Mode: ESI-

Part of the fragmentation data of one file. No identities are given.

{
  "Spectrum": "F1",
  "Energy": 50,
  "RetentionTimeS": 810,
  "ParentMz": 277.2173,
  "msms": {"277.2177": 100}
}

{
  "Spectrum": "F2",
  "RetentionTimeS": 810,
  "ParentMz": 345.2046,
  "msms": {"277.2178": 100, "278.2208": 19}
}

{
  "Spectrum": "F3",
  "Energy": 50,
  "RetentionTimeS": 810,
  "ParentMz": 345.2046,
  "msms": {"277.2175": 100, "278.2215": 17, "345.2046": 8}
}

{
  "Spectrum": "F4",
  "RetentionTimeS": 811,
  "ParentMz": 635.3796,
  "msms": {"635.3795": 100}
}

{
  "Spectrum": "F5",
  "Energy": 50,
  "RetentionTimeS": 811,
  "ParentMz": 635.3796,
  "msms": {"44.9976": 100, "635.3748": 33, "635.3845": 68}
}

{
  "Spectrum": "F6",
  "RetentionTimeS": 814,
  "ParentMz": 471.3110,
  "msms": {"471.3105": 100}
}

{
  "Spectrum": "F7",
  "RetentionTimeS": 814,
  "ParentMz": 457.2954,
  "msms": {"457.2953": 100}
}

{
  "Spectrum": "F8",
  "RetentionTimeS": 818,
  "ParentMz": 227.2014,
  "msms": {"227.2010": 100}
}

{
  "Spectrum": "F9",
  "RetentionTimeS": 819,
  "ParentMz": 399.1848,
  "msms": {"399.1840": 100}
}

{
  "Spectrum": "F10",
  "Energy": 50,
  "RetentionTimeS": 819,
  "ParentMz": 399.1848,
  "msms": {"96.9589": 6, "399.1846": 100}
}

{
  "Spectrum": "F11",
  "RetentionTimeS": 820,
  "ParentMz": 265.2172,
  "msms": {"265.2175": 100}
}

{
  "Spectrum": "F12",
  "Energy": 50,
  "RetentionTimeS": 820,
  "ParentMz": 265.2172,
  "msms": {"265.2179": 100}
}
